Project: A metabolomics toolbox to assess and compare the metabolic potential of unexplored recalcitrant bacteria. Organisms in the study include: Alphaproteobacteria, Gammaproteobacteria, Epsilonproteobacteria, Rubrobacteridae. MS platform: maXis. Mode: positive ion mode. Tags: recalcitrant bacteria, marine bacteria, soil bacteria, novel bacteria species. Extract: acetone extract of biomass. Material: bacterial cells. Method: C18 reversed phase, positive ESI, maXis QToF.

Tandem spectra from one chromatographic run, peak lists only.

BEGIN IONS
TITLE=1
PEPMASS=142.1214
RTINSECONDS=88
70.065 4
83.049 6
84.081 20
99.080 12
142.123 100
END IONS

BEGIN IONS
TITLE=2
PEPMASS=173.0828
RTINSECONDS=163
56.964 6
62.010 4
71.015 10
80.020 11
84.022 5
89.025 16
93.028 19
96.996 13
98.031 16
102.033 40
107.035 5
111.038 100
115.007 12
118.046 5
120.044 15
122.049 12
131.054 33
140.060 11
141.022 4
173.079 5
END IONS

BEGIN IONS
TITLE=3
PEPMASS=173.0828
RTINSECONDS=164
56.965 7
62.009 4
71.015 13
80.020 17
84.022 5
89.025 20
93.028 17
96.996 12
98.031 21
102.033 46
107.037 7
109.041 3
111.039 100
115.007 15
118.046 6
120.044 11
122.049 8
131.054 35
140.059 15
155.038 4
END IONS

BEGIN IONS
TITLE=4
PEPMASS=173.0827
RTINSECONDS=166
56.965 6
71.015 13
80.020 15
84.022 5
89.025 15
93.028 23
96.996 17
98.031 25
102.033 47
106.992 3
107.036 6
111.039 100
115.007 10
118.047 8
120.044 11
122.049 12
131.054 31
140.060 12
141.022 5
155.038 4
159.033 3
173.079 6
END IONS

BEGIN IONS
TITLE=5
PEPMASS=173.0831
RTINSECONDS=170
56.965 14
62.009 6
71.014 25
80.020 33
82.017 5
84.023 9
89.025 30
93.028 25
96.996 19
98.031 51
102.033 67
107.036 12
111.038 100
115.007 21
118.047 6
120.044 14
122.049 8
131.054 19
141.022 5
END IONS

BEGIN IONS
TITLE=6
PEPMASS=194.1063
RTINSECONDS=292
56.964 3
59.049 3
96.033 4
96.996 16
115.007 11
116.048 6
118.054 10
125.054 4
127.059 31
136.065 100
145.070 48
154.075 4
155.038 12
173.049 9
END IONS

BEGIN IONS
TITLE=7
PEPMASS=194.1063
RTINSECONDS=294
56.965 4
59.049 5
78.022 3
96.996 14
105.038 4
115.007 13
116.049 7
118.054 16
125.054 4
127.059 35
136.064 100
137.027 3
145.070 60
154.075 7
155.038 8
173.048 8
END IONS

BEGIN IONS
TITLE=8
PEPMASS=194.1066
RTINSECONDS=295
56.965 3
59.049 5
87.028 3
96.996 13
107.044 3
115.007 10
116.048 5
118.054 19
125.054 5
127.059 42
136.065 100
137.027 3
145.070 60
154.075 5
155.038 9
173.049 8
END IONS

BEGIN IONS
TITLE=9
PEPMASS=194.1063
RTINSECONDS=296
59.049 4
96.996 14
107.043 3
115.007 12
116.049 8
118.054 22
125.054 3
127.059 46
136.065 100
137.027 3
145.070 59
154.075 6
155.038 11
173.049 7
END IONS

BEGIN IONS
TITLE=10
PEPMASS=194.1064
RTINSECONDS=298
59.049 4
96.033 3
96.996 12
115.007 9
116.049 5
118.054 23
125.054 4
127.059 48
136.065 100
137.028 3
145.070 58
154.075 5
155.038 11
173.049 6
END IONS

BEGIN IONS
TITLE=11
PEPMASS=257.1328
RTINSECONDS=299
99.038 16
117.049 10
139.073 100
140.076 10
141.049 24
159.059 12
177.071 8
199.091 21
217.102 16
END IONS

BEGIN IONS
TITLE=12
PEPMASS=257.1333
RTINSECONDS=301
99.039 17
117.049 9
139.073 100
140.077 10
141.049 22
159.060 13
177.071 7
199.091 20
217.102 19
END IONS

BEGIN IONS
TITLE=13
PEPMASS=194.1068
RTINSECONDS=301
59.049 4
78.022 3
96.996 12
107.043 3
115.007 9
116.049 5
118.054 21
125.054 5
127.059 44
136.065 100
137.027 3
145.070 54
154.075 5
155.038 10
173.049 7
END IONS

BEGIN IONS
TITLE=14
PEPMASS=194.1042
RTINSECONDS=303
56.965 3
59.049 4
87.028 3
96.033 3
96.996 13
107.044 4
115.007 11
116.049 5
118.054 23
125.054 4
127.059 47
136.065 100
145.070 59
154.076 5
155.038 11
173.049 8
END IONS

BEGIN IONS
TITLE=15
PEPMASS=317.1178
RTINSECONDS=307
84.960 100
96.996 5
115.006 5
143.001 71
161.013 17
201.044 62
202.047 7
219.054 22
END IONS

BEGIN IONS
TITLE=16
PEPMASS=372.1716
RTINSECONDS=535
270.103 99
271.106 20
286.098 7
314.129 5
315.136 12
372.171 100
END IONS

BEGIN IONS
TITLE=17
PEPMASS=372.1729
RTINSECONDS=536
258.103 5
270.103 73
271.106 13
286.099 6
287.104 5
315.137 9
372.172 100
END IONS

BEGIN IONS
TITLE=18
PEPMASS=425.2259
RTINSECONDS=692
425.225 100
END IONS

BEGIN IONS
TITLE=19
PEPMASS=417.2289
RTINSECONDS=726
199.133 17
200.136 5
417.228 100
END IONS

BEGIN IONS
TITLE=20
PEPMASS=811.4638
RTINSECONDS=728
199.132 4
811.465 100
END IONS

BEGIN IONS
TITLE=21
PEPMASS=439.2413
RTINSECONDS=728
293.095 7
439.241 100
END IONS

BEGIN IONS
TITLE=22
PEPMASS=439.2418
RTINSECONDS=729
199.132 8
439.241 100
END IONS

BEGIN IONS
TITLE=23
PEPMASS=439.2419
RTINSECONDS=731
199.133 12
439.241 100
END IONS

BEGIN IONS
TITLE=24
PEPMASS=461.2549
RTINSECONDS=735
199.133 11
461.254 100
END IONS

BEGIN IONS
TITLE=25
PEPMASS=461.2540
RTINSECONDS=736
199.133 17
461.254 100
END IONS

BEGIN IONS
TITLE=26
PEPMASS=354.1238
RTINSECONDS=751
140.049 15
167.061 8
168.044 5
195.056 6
312.114 9
354.124 100
END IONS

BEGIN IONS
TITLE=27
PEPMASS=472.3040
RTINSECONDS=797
470.288 70
472.303 100
END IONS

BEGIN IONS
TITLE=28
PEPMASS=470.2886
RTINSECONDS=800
395.257 3
470.288 100
END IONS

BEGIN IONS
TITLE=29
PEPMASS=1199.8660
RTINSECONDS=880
413.267 4
415.283 100
416.286 26
417.289 4
807.575 27
808.579 15
809.581 4
END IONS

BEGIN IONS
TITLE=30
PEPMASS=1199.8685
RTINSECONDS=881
415.282 100
416.286 26
417.288 3
807.574 28
808.578 15
809.580 4
END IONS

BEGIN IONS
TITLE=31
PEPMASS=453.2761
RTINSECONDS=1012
80.948 8
227.201 11
451.304 5
453.276 100
END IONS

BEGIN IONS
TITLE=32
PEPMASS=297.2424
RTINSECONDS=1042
74.097 29
297.241 100
END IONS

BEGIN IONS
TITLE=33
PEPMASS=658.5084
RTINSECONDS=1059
138.023 41
156.033 100
157.036 6
376.254 27
377.256 7
394.264 23
395.268 5
402.268 20
403.273 6
420.281 15
END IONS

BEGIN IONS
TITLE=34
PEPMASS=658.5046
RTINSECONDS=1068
138.022 36
156.033 100
157.035 5
158.027 3
376.251 23
377.257 6
394.263 20
395.267 6
402.268 23
403.269 3
420.278 15
421.281 6
END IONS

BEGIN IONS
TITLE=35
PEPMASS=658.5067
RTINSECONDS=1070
138.022 46
156.033 100
157.037 5
376.252 33
377.256 6
394.263 27
395.267 5
402.268 27
403.271 7
420.279 22
421.283 4
END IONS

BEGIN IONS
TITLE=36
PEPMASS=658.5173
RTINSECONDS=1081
138.022 37
156.033 100
157.036 4
376.253 23
377.256 5
394.263 25
395.269 4
402.268 23
403.272 5
420.279 21
421.283 5
END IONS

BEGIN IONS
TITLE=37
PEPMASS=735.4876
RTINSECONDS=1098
735.487 100
END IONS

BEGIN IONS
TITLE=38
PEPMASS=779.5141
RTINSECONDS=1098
779.515 100
END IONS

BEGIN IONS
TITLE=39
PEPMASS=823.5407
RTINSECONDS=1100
823.541 100
END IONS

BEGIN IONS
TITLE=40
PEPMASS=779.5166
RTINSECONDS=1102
122.083 4
719.631 7
777.672 4
779.514 100
END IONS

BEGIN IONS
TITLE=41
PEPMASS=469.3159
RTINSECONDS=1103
467.291 15
467.794 10
469.315 100
END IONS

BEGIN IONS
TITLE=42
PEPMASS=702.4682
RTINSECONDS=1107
156.033 4
402.267 6
420.217 14
424.250 9
442.260 12
446.231 6
547.311 4
563.305 7
702.472 100
END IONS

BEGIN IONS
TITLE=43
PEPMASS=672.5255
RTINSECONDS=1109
138.022 38
156.033 100
157.036 4
158.029 4
376.252 56
377.255 13
394.263 32
395.266 8
434.293 16
END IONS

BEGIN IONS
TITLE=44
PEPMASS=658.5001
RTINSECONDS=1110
138.022 34
156.033 100
157.036 3
158.029 5
376.252 29
377.255 6
394.262 26
395.266 5
402.268 19
403.271 4
420.278 20
421.281 5
END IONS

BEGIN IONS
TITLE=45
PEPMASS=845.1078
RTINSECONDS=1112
125.000 4
184.074 13
845.108 100
END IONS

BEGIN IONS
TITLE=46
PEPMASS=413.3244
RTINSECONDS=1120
95.085 4
159.118 6
395.368 10
413.324 100
END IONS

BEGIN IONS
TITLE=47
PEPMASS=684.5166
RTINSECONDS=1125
138.022 39
156.033 100
157.035 4
158.029 4
402.268 51
403.271 11
420.279 46
421.282 6
END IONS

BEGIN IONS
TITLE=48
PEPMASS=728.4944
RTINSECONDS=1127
67.055 5
69.070 4
81.070 3
93.070 3
95.086 5
265.253 3
446.232 12
575.504 100
576.508 34
728.487 82
END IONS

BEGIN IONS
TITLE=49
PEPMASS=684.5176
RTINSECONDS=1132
69.070 4
81.070 3
83.085 4
138.022 43
156.033 100
157.035 4
402.268 51
403.271 12
420.278 47
421.281 10
END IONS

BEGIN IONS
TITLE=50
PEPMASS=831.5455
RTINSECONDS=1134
551.303 1
831.545 100
END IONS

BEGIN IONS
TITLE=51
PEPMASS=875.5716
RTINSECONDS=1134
595.330 1
875.571 100
END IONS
